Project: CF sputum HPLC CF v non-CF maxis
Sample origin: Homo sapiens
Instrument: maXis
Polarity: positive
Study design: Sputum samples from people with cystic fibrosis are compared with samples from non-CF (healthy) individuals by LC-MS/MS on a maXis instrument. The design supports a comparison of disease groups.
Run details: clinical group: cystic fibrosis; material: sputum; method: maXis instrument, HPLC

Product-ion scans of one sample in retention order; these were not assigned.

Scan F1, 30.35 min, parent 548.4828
270.279   100
219.174   61
339.284   19
459.246   19
505.228   18
120.963   17
184.073   17
340.294   16
271.285   15
288.290   12

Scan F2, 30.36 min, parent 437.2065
303.120   100
299.255   45
95.084   24
304.125   23
259.091   18
122.033   18
435.440   14
165.091   14
435.241   14
332.336   13

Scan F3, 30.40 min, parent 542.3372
146.982   100
184.074   98
483.248   46
337.274   33
104.107   22
185.076   13
359.259   13
459.242   11
484.249   10
338.277   7

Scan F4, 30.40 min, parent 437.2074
299.256   100
303.119   80
304.127   28
254.064   22
435.245   22
221.055   21
322.251   21
125.134   20
197.953   20
95.086   18

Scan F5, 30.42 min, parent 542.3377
146.981   100
184.073   94
337.276   53
483.248   47
104.108   35
338.277   20
359.252   14
185.076   8
484.251   8
147.984   8

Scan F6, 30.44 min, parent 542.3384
146.982   100
184.073   92
483.245   38
337.272   34
104.107   20
338.277   18
484.251   9
459.244   7
339.283   6
359.256   6

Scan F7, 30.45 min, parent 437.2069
303.121   100
304.124   59
299.260   53
268.277   20
377.224   19
407.185   18
136.099   18
209.124   16
215.097   16
293.211   16

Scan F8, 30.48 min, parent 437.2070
303.120   100
299.252   69
259.094   32
304.126   31
155.067   25
156.088   19
96.068   15
163.120   14
140.146   14
145.015   14

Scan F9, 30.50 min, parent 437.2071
303.121   100
299.258   36
304.118   35
155.068   23
264.267   23
119.089   20
259.093   16
167.038   15
277.273   15
231.122   14

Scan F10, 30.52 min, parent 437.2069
303.121   100
304.125   28
299.259   17
259.091   14
201.984   12
289.180   12
119.097   11
148.035   11
144.145   11
222.129   11

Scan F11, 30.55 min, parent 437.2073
303.121   100
304.119   34
259.090   29
138.052   21
187.077   19
199.065   19
107.086   18
119.082   18
191.033   18
299.256   18

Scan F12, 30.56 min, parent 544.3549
184.074   100
104.107   11
146.983   10
483.249   9
459.249   5
185.078   5
337.273   4
125.000   3
186.076   3
484.255   3

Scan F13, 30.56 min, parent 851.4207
437.193   100
438.199   36
439.198   12
307.356   2
437.490   2
483.280   2
328.949   2
374.103   2
399.738   2
582.693   2

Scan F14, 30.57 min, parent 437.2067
303.119   100
304.124   26
264.276   25
299.260   20
229.082   19
110.069   19
155.009   19
435.275   19
277.144   18
177.008   17

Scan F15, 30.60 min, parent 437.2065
303.123   100
264.265   37
282.281   28
304.124   28
164.058   27
172.911   27
377.417   27
214.041   26
259.087   26
406.087   26

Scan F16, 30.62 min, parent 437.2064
303.120   100
264.264   21
156.996   20
167.020   19
160.087   18
201.081   18
351.155   18
368.254   18
120.091   17
259.091   15

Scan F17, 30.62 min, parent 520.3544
184.074   100
104.107   32
339.289   13
258.108   7
185.076   7
125.000   5
502.324   5
155.010   4
461.203   4
337.273   4

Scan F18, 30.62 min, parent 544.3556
184.073   100
104.108   11
483.247   11
185.077   9
459.249   5
125.000   4
484.253   4
146.981   3
339.290   3
337.272   3

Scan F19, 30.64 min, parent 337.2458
127.038   100
129.054   62
263.234   20
130.059   18
335.016   17
153.097   17
57.064   16
145.051   16
335.227   16
181.017   15

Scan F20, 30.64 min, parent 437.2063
303.122   100
304.122   40
407.185   36
303.004   35
311.198   34
243.088   32
344.223   31
161.085   29
237.065   29
259.102   29

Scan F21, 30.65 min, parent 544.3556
184.074   100
104.107   23
483.248   13
459.247   9
146.981   7
484.251   6
337.269   6
124.999   5
339.292   5
185.076   4

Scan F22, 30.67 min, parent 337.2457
127.037   100
129.054   53
262.255   44
319.227   36
280.259   31
189.883   24
202.878   23
95.086   22
143.001   22
177.090   22

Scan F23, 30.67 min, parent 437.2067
303.121   100
302.959   23
237.228   22
261.110   20
109.099   19
157.035   19
294.093   19
107.010   18
165.163   18
235.040   18

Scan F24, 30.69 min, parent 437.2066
303.118   100
264.269   14
259.092   13
163.122   10
169.046   10
245.082   9
257.068   9
273.111   9
377.176   9
435.395   9

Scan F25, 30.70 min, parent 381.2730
171.063   100
173.079   51
172.067   12
163.117   7
255.263   6
359.256   6
169.874   5
170.821   5
282.048   5
242.982   5

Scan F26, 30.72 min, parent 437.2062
303.121   100
304.129   30
435.158   24
264.265   23
259.093   20
407.185   20
435.246   19
151.111   17
158.081   16
408.201   16

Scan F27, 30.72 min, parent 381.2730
171.064   100
173.079   42
172.065   11
158.982   7
170.925   6
295.729   6
363.364   6
140.992   6
282.967   6
89.085   5

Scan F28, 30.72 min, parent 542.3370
104.107   100
184.073   99
483.250   59
146.982   39
484.251   16
485.258   13
337.275   13
459.249   12
185.075   7
125.000   6

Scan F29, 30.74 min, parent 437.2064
303.118   100
259.095   22
157.070   15
169.054   14
260.095   14
159.163   12
159.078   11
259.172   10
98.987   10
259.989   10

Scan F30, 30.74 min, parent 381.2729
171.063   100
173.076   31
174.086   11
363.264   7
161.092   5
172.064   5
170.995   5
137.096   5
180.095   5
291.016   5
